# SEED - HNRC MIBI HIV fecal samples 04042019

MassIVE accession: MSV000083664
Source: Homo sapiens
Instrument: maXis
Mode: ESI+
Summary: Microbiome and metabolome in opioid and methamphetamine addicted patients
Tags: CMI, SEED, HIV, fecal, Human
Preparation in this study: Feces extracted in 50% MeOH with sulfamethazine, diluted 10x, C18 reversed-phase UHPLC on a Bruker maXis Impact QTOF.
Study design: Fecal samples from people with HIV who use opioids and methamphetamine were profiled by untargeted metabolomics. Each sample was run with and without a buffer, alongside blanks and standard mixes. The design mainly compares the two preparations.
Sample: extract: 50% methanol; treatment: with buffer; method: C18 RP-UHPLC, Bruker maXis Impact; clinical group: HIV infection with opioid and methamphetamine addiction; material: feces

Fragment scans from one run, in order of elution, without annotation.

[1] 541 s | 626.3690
strong (>30%): 623.0454 624.0493 626.3697
medium (5-30%): 233.1960 541.0219 623.5721 624.5867
weak (<5%): 109.1054 121.0693 175.1550 240.2746 277.2222 282.2959 299.0691 319.3268 332.9644 371.1047 394.9885 407.2109 457.9940 476.0072 478.0043 493.3228 537.3553 540.0207 542.0231 559.0276 581.3763 594.3798 622.0468 622.9303 623.3939 623.4855 623.8851 624.3915 624.4419

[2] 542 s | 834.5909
strong (>30%): 834.5891
weak (<5%): 254.2178 255.2209 814.6149

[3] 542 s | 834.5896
strong (>30%): 834.5894
weak (<5%): 254.2181 255.2215 298.2438

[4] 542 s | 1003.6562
strong (>30%): 1003.6562
weak (<5%): 268.2824 999.6985 1000.7047 1001.7083

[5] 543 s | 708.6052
strong (>30%): 240.2744 282.2968 708.6046
medium (5-30%): 233.1957 241.2782 277.2225 283.3008 694.5946 695.6003
weak (<5%): 89.0609 121.0663 128.0750 133.0869 147.0850 149.1005 149.1363 161.1355 163.1151 164.9259 165.0950 209.1208 211.1400 234.1953 259.2135 278.2299 284.2964 321.2592 337.2576 339.2805 355.2707 414.3122 415.3153 647.5044 696.6090 705.5061 706.4999

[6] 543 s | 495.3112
strong (>30%): 493.3243 495.3121
medium (5-30%): 492.3763
weak (<5%): 200.1051 367.2788 421.3406 422.3405

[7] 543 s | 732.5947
strong (>30%): 414.3102 415.3134
medium (5-30%): 158.0843 215.1852 266.2909 308.3126 321.2651 339.2772 340.2798 416.3175
weak (<5%): 135.1203 147.1219 149.1361 161.1366 163.1527 175.1536 201.1694 203.1480 203.1858 211.1528 224.1371 229.1645 229.2000 231.1797 243.2153 252.1665 278.1839 292.1988 297.2658 304.2007 306.2146 309.3122 318.2137 322.2696 332.2308 432.3208

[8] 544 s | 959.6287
strong (>30%): 959.6279
weak (<5%): 226.2595 233.1960 268.2815 269.2857 277.2214 955.6776 956.6750 957.6863

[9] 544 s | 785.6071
strong (>30%): 254.2174
medium (5-30%): 255.2205 277.2238 298.2449 586.4074 587.4117 768.5797 769.5844
weak (<5%): 147.0856 165.0962 204.1286 226.2234 226.2574 233.1971 256.2247 268.2807 278.2253 299.2463 321.2504 342.2720 386.2993 430.3279 474.2806 524.5188 656.4504 657.4571 770.5877 782.6404

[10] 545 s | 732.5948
strong (>30%): 266.2902 308.3141 414.3097 415.3130
medium (5-30%): 158.0850 201.1687 215.1846 229.1656 233.1959 267.2936 277.2235 309.3151 321.2645 339.2760 340.2797
weak (<5%): 135.1191 149.0987 149.1355 161.1367 203.1490 211.1502 229.2003 231.1847 243.1821 243.2172 252.1700 278.1852 304.1989 318.2162 322.2738 332.2271 337.2589 355.2741 416.3184 432.3162 729.5357

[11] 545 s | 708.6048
strong (>30%): 240.2742 282.2975 708.6051
medium (5-30%): 165.0972 233.1948 241.2801 277.2224 283.2992 694.5977
weak (<5%): 89.0628 121.0676 128.0742 133.0939 137.1353 147.0836 164.9228 177.1286 187.1534 193.1262 234.1973 255.2159 278.2258 284.3005 315.1846 321.2528 339.2792 405.2726 414.3104 415.3070 647.5055 675.4794 695.6054 696.6197 705.5341 706.5190 706.6018

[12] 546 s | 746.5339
strong (>30%): 746.5345
weak (<5%): 254.2173

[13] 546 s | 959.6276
strong (>30%): 959.6282
medium (5-30%): 268.2825
weak (<5%): 165.0946 177.1152 226.2595 233.1938 234.2000 264.2775 269.2824 277.2231 955.6741 956.6139 956.6816 957.6169 957.6899

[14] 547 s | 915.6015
strong (>30%): 915.6003
medium (5-30%): 268.2808
weak (<5%): 226.2581 233.1952 269.2839 277.2216 911.6500 912.6516 913.6518

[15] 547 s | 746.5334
strong (>30%): 746.5339
weak (<5%): 254.2172

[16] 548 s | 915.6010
strong (>30%): 915.6005
medium (5-30%): 268.2816
weak (<5%): 226.2578 233.1961 269.2836 277.2227 278.2243 911.6502 912.6542 913.6422

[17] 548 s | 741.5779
strong (>30%): 254.2174 739.4904
medium (5-30%): 255.2198 298.2448 542.3812 543.3836 724.5527 725.5537
weak (<5%): 121.0687 147.0821 164.9216 165.0937 204.1299 233.1961 234.2029 277.2239 299.2478 304.2718 306.2869 342.2741 386.2964 430.2563 430.3277 475.3118 493.3273 544.3908 567.5094 612.4277 613.4272 726.5540

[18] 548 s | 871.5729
strong (>30%): 871.5732
medium (5-30%): 268.2816
weak (<5%): 226.2592 233.1943 269.2837 277.2214 868.6188

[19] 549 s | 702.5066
strong (>30%): 702.5065
weak (<5%): 449.2975

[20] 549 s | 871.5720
strong (>30%): 871.5723
medium (5-30%): 268.2804
weak (<5%): 226.2584 233.1971 269.2841 277.2228 692.6696 868.6168

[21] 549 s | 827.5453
strong (>30%): 827.5454
medium (5-30%): 268.2811
weak (<5%): 226.2580 227.2616 233.1960 269.2855 277.2209 566.5651 824.5922

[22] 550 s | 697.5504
strong (>30%): 254.2170
medium (5-30%): 255.2202 298.2447 386.2262 449.2928 498.3542 499.3552 568.3986 678.5958 679.5987 680.5238 681.5282 695.4612 695.5351
weak (<5%): 112.0801 140.1129 161.1370 162.1326 204.1292 233.1963 256.2252 262.2574 277.2210 299.2491 342.2755 386.2987 431.2871 500.3546 569.3965 680.6032 682.5383 682.5934 694.5243 694.5844 695.5880 697.5475

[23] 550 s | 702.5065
strong (>30%): 702.5062
weak (<5%): 449.2994

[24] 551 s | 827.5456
strong (>30%): 827.5458
weak (<5%): 226.2582 268.2806 269.2853 566.5643

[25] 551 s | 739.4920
strong (>30%): 739.4911
medium (5-30%): 254.2174 736.5452 737.5509
weak (<5%): 101.0735 123.1208 164.9246 173.1360 226.2564 233.1945 234.1973 255.2233 266.2911 267.2915 268.2964 277.2230 298.2461 299.2636 304.2701 306.2872 307.2910 308.3131 309.3172 310.3217 341.2137 389.3510 455.3247 542.3797 543.3824 599.4752 612.4134 620.4404 678.5867 724.5587 725.5612 737.6251

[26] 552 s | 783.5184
strong (>30%): 783.5186
weak (<5%): 266.2901 267.2945 308.3137 309.3147 780.6542

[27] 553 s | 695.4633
strong (>30%): 695.4646
medium (5-30%): 678.5944
weak (<5%): 112.0784 159.1201 162.1313 254.2179 255.2169 256.2225 262.2599 268.2791 285.1357 298.2453 321.2517 386.2242 498.3508 551.5368 568.4000 583.3431 679.5968 680.5156 680.6047 682.6017 692.5068 692.5866 693.5264

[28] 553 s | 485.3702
strong (>30%): 485.3691
medium (5-30%): 151.0769 224.0417
weak (<5%): 81.0744 93.0709 133.0932 149.1359 208.0469 225.0479 226.0435 264.0738 276.2079 284.2270 428.3926 483.3757

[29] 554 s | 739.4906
strong (>30%): 739.4910
weak (<5%): 304.2682 736.5529 737.5511

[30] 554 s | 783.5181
strong (>30%): 783.5181
weak (<5%): 233.1923 234.1974 266.2902 267.2933 277.2177 279.2354 308.3124 309.3159 310.3186 464.2958 524.5142 525.5233 697.4445 779.6510 780.5394 780.6526 781.5448 781.6140 781.6485

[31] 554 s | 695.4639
strong (>30%): 695.4643
medium (5-30%): 254.2149 255.2182 395.2644 678.5975 679.6018 693.5234
weak (<5%): 147.1188 149.0996 163.1555 199.1535 209.1378 227.1881 228.1890 256.2255 262.2591 263.2403 298.2461 321.2461 323.2647 337.2566 355.2723 396.2733 397.3092 498.3542 537.4787 538.4826 551.5392 614.4442 656.4649 676.5764 678.4879 680.5139 680.6057 692.5139 692.5663

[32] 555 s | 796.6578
strong (>30%): 240.2742 282.2964 796.6562
medium (5-30%): 233.1959 241.2763 277.2217 283.2999
weak (<5%): 89.0612 133.0892 147.0845 149.0986 165.0955 234.1948 259.2104 278.2225 321.2511 793.5589

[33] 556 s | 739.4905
strong (>30%): 739.4908
weak (<5%): 304.2696 414.3103 736.5485 737.5475

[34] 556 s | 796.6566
strong (>30%): 240.2744 282.2968 796.6570
medium (5-30%): 233.1949 241.2775 277.2233 283.2996
weak (<5%): 89.0627 133.0871 147.0824 149.0984 165.0949 209.1225 278.2262 284.3030 321.2459 515.3559 793.5667

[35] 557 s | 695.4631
strong (>30%): 695.4639
weak (<5%): 149.1366 255.2161 321.2499 339.2758 340.2806 395.2650 396.2670 414.3085 415.3131 678.6014 679.5988 680.6011 692.5269 693.5252

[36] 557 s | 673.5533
strong (>30%): 355.2710 357.2866
medium (5-30%): 147.1193 149.1353 161.1351 215.1831 245.1595 245.2300 247.1767 261.1905 263.2424 309.2639 321.2636 337.2624 339.2755 356.2733 358.2887 359.2932 652.5793 670.4346 671.4385
weak (<5%): 95.0874 163.1520 175.1506 189.1690 193.1252 201.1679 211.1531 221.1577 275.2072 281.2500 311.2822 373.2823 536.5070 653.5782 671.4966

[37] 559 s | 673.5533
strong (>30%): 309.2646 355.2705 357.2858 670.4336
medium (5-30%): 109.1042 121.1042 135.1217 147.1194 149.1356 161.1362 163.1508 175.1518 215.1833 221.1584 227.1485 243.2164 245.1583 247.1767 261.1897 263.2419 279.2375 281.2532 310.2695 311.2816 321.2636 337.2595 338.2638 339.2739 356.2749 358.2870 373.2810 536.5167 652.5764 653.5810 671.4378 671.5005

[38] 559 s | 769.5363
strong (>30%): 769.5368
medium (5-30%): 296.3124
weak (<5%): 123.1206 161.0993 165.0906 177.1712 209.1227 233.1925 254.2923 255.2892 277.2219 278.2278 297.3139 599.4765 600.4824 765.5795 766.5352 766.5827 766.6409 767.3087 767.5177 767.5774 767.6422

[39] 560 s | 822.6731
strong (>30%): 266.2898 308.3127 822.6732
medium (5-30%): 233.1950 267.2935 277.2223 309.3158
weak (<5%): 121.0676 133.0905 147.0847 149.0981 165.0934 209.1215 211.1356 234.1984 259.2107 268.2903 278.2240 310.3177 321.2494 566.5585

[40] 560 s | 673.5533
strong (>30%): 309.2645 355.2705
medium (5-30%): 145.1049 149.1359 215.1850 227.1478 245.1593 310.2686 319.2492 337.2596 338.2639 356.2738 357.2839 373.2791 670.4360
weak (<5%): 123.1201 125.0990 135.1200 147.1210 159.1201 161.1363 163.1522 199.1516 201.1683 241.1650 246.1634 259.1747 265.2576 279.2372 283.2693 339.2748 358.2886 374.2839 536.5135 652.5812 671.4447
